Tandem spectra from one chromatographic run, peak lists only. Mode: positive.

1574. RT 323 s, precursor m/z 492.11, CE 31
275.70  73
295.33  78
354.89  134
371.05  94
375.31  83
381.21  183
419.43  118
421.11  86
422.47  75
423.13  90
427.03  440
431.30  308
432.49  111
433.21  221
444.73  220
445.41  160
449.62  72
458.99  999
460.34  291
461.31  77
463.36  92
472.61  199
473.27  269
474.31  869
475.20  693
481.70  68
482.48  84
490.59  129

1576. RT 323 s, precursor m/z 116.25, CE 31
70.10  999
71.16  18
84.05  23
85.08  11
116.14  16

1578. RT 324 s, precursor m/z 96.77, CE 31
55.25  999
69.00  276
78.88  236

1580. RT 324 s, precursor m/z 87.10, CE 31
55.10  999
57.17  125
59.22  25
69.08  801

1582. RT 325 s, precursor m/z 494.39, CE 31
184.07  327
430.82  25
461.26  11
463.38  11
476.31  999
477.21  23
482.21  38

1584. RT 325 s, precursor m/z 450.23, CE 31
144.95  190
216.01  38
216.86  104
288.88  394
360.25  15
360.95  74
431.33  20
432.97  999

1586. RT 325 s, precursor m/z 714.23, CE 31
379.76  15
390.28  13
403.30  10
405.41  10
473.11  455
528.27  167
528.95  999
573.42  13
584.30  149
585.04  485
623.21  11
640.78  11
652.62  12
653.35  10
659.08  14
669.53  19
670.49  10
676.71  13
680.80  16
681.47  44
682.30  28
682.95  24
684.77  12
693.74  19
694.91  28
695.55  22
696.38  44
697.78  20

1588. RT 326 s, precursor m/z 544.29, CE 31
184.14  290
434.89  10
526.35  999
527.28  25

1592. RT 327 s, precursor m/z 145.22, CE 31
85.12  999
86.17  61
98.13  15
99.18  26
101.06  11
103.08  39
127.10  493

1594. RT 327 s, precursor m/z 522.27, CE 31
145.10  13
215.93  30
216.85  119
288.89  454
360.00  11
360.89  118
432.14  24
433.04  88
503.55  28
504.94  999

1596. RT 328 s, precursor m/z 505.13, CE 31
221.03  94
232.03  71
273.05  156
337.54  120
338.41  76
362.60  160
364.09  88
365.37  76
385.17  95
424.51  162
429.39  73
431.38  104
435.18  74
443.17  78
444.56  93
445.18  240
448.41  181
459.34  101
461.32  156
471.95  152
473.19  999
474.76  191
475.89  143
477.18  193
485.77  90
487.02  408
495.63  74
505.24  87

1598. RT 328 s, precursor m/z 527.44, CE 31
177.25  36
215.59  18
216.79  17
290.18  38
291.09  78
292.48  22
294.43  134
312.37  32
327.78  10
362.75  279
391.11  29
437.22  67
438.09  15
441.25  23
455.49  407
481.32  108
482.93  15
508.99  999
510.35  133
527.48  540

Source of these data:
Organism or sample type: Rattus norvegicus
Mass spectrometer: Thermo Q Exactive Orbitrap
Material: brain tissue
Method: positive mode, reversed phase C18-PFP
This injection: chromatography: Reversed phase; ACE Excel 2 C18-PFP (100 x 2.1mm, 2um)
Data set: Cocaine administration and withdrawal
Accession: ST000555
